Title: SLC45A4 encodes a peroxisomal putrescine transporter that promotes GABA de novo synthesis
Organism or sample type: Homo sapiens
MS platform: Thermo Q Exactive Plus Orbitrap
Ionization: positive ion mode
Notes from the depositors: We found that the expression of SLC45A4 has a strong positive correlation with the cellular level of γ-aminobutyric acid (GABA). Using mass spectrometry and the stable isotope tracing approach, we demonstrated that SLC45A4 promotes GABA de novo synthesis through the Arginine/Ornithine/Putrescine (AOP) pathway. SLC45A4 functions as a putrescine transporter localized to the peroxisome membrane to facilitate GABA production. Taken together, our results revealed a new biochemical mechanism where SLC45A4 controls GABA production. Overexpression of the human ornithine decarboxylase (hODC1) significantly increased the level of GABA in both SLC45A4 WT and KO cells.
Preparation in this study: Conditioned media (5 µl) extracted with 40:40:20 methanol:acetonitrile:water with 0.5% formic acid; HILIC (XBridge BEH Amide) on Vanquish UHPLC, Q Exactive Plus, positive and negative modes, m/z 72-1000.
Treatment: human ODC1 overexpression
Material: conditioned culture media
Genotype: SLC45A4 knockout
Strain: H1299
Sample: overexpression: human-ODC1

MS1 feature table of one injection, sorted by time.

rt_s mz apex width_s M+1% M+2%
187 221.900 4.7e4 4 - -
187 187.058 4.5e4 2 - -
187 198.011 1.9e5 29 - -
187 718.022 8.5e4 25 - -
187 82.946 7.3e4 7 - -
187 243.064 5.2e4 13 - -
187 216.940 4.7e4 6 - -
187 203.068 2.6e5 10 - -
187 182.067 1.2e5 30 - -
187 720.020 7.4e4 7 - -
187 180.873 5.2e4 3 - -
187 211.984 4.6e4 28 - -
188 139.062 1.0e5 23 - -
188 209.987 6.9e4 30 - -
188 198.062 6.2e4 6 - -
188 153.091 4.7e4 7 - -
188 115.062 6.1e4 21 - -
188 158.067 5.4e4 22 - -
188 199.073 4.5e4 24 - -
188 249.073 1.6e5 21 - -
188 222.062 5.7e4 22 - -
189 219.110 4.6e4 5 - -
189 144.041 3.1e5 22 - -
189 179.057 5.3e4 22 - -
189 194.010 4.7e4 23 - -
190 141.041 1.9e5 21 - -
190 344.207 4.7e4 7 - -
191 710.071 5.3e4 11 - -
191 552.061 8.0e4 15 - -
191 111.067 5.1e4 32 - -
191 685.849 5.1e4 4 - -
191 719.058 1.9e5 18 - -
191 707.076 1.0e5 17 - -
191 512.896 1.0e5 4 - -
191 444.057 9.4e4 15 - -
191 495.869 8.5e4 5 - -
191 322.213 5.0e4 54 - -
192 619.882 1.1e5 5 - -
192 497.060 4.6e4 10 - -
192 612.943 1.1e5 4 45 -
192 478.861 1.1e5 5 - -
192 573.912 1.0e5 4 - -
192 586.964 7.7e4 4 - -
192 721.055 6.7e4 17 - -
192 591.938 2.1e5 3 30 45
192 574.912 1.9e5 4 25 -
192 550.915 1.8e5 4 - -
192 610.932 1.6e5 3 39 -
192 150.113 1.4e5 16 - -
192 567.942 1.2e5 4 - -
192 593.905 9.0e4 3 - -
192 668.822 8.4e4 5 - -
192 533.886 8.4e4 4 - -
192 448.051 6.1e4 18 - -
192 501.054 5.1e4 11 - -
194 499.057 6.8e4 12 - -
194 393.051 5.2e4 14 - -
195 179.041 4.9e4 13 - -
195 554.057 6.6e4 15 - -
195 336.053 8.0e4 16 - -
196 338.050 1.6e5 16 - -
196 716.062 8.4e4 12 - -
196 342.045 5.7e4 15 - -
196 252.171 4.7e4 17 - -
196 714.065 1.2e5 15 - -
196 551.062 5.9e4 13 - -
197 340.048 1.1e5 17 - -
197 228.098 7.8e4 10 - -
197 446.054 1.0e5 17 - -
197 177.044 5.1e4 11 - -
198 533.886 5.6e4 4 - -
199 574.912 1.3e5 4 - -
199 610.932 1.1e5 4 - -
199 495.869 6.9e4 5 - -
199 593.905 5.9e4 3 - -
199 574.938 4.6e4 3 - -
200 305.157 5.7e4 27 - -
202 241.095 7.2e4 17 - -
202 251.041 5.8e4 17 - -
202 184.035 5.5e4 20 - -
203 138.030 1.7e5 22 - -
203 210.080 6.8e4 11 - -
203 250.057 1.1e5 21 - -
203 232.047 9.5e4 28 - -
203 198.062 5.9e4 13 - -
204 140.046 9.2e4 23 - -
204 176.953 5.4e4 32 - -
204 185.129 4.6e4 28 - -
204 344.207 5.7e4 14 - -
204 722.017 4.7e4 12 - -
204 304.285 4.5e4 35 - -
204 116.046 1.2e5 14 - -
204 116.071 6.1e4 110 - -
204 155.118 5.5e4 68 - -
205 113.046 1.3e5 15 - -
205 215.983 2.4e5 34 - -
205 137.046 2.4e5 18 - -
205 223.046 6.7e4 20 - -
205 173.129 5.0e4 26 - -
205 172.097 4.8e4 27 - -
205 234.170 4.7e4 36 - -
205 324.275 4.5e4 2 - -
205 221.078 1.8e5 11 - -
205 419.316 8.7e4 67 - -
205 592.940 6.9e4 3 - -
205 556.886 6.8e4 3 - -
205 575.914 5.6e4 3 - -
205 84.056 5.3e4 4 - -
205 253.128 5.2e4 32 - -
205 267.195 4.5e4 10 - -
206 610.932 1.6e5 4 - -
206 174.957 1.4e5 34 - -
206 217.980 1.3e5 33 - -
206 593.905 1.0e5 3 - -
206 256.264 8.7e4 23 - -
206 716.025 7.3e4 11 - -
206 232.066 5.6e4 21 - -
206 228.196 5.1e4 23 - -
206 158.981 5.1e4 23 - -
206 158.056 8.0e4 22 - -
206 284.295 6.0e4 24 - -
206 219.976 4.5e4 31 - -
206 188.128 5.5e4 19 - -
206 130.061 5.4e4 33 - -
206 222.149 4.6e4 44 - -
207 156.984 1.3e5 30 - -
207 183.051 1.3e5 10 - -
207 152.057 1.2e5 5 - -
207 143.057 8.3e4 24 - -
207 328.212 5.4e4 23 - -
207 82.946 5.4e4 15 - -
207 227.960 5.2e4 28 - -
207 155.076 4.9e4 7 - -
207 152.071 4.9e4 38 - -
207 222.113 4.5e4 21 - -
207 297.217 1.2e5 16 - -
207 113.035 7.7e4 23 - -
207 226.144 6.4e4 41 - -
207 221.900 4.6e4 10 - -
207 86.061 4.5e4 55 - -
207 274.201 1.3e5 9 - -
207 297.936 5.5e4 17 - -
207 209.129 4.8e4 15 - -
207 178.073 4.6e4 13 - -
208 129.077 1.5e5 14 - -
208 249.050 1.4e5 42 - -
208 243.064 6.3e4 20 - -
208 269.089 4.7e4 7 - -
208 156.102 4.6e4 34 - -
208 189.074 6.9e4 8 - -
208 235.118 4.7e4 27 - -
208 187.058 5.3e4 8 - -
209 685.849 7.0e4 8 - -
209 232.023 6.0e4 62 - -
209 139.012 5.4e4 2 - -
209 157.076 4.5e4 4 - -
209 550.915 2.4e5 8 - -
209 598.915 2.4e5 4 - -
209 591.938 2.2e5 3 27 81
209 580.910 1.9e5 9 - -
209 567.942 1.8e5 8 - -
209 577.913 1.3e5 9 - -
209 668.823 1.1e5 8 - -
209 613.943 9.5e4 4 - -
209 611.943 6.6e4 7 - -
209 338.108 6.0e4 12 - -
209 482.406 5.8e4 132 - -
209 107.071 4.6e4 44 - -
209 600.922 4.5e4 2 - -
210 615.941 2.4e5 4 25 -
210 574.912 2.1e5 3 32 -
210 586.964 1.1e5 8 - -
210 533.887 1.1e5 3 - -
210 593.904 5.9e4 3 - -
210 323.197 4.8e4 36 - -
210 169.127 4.8e4 48 - -
210 657.944 4.7e4 3 - -
210 188.071 2.7e5 12 - -
210 366.140 6.9e4 28 - -
210 584.858 5.0e4 3 - -
210 345.931 4.6e4 2 - -
210 599.916 5.7e4 8 - -
211 206.101 1.0e5 12 - -
211 324.275 4.5e4 7 - -
211 231.084 1.4e5 33 - -
211 201.073 1.3e5 13 - -
211 242.100 5.4e4 12 - -
212 159.092 1.9e5 9 - -
212 214.943 6.3e4 16 - -
212 126.066 4.9e4 10 - -
212 216.940 4.7e4 8 - -
212 80.949 1.4e5 19 - -
213 200.201 4.5e4 6 - -
214 595.914 1.4e5 1 - -
214 295.159 4.6e4 13 - -
215 403.101 5.1e4 31 - -
215 107.071 4.5e4 21 - -
215 584.858 5.5e4 2 - -
215 553.895 5.4e4 4 - -
216 631.965 5.8e4 3 - -
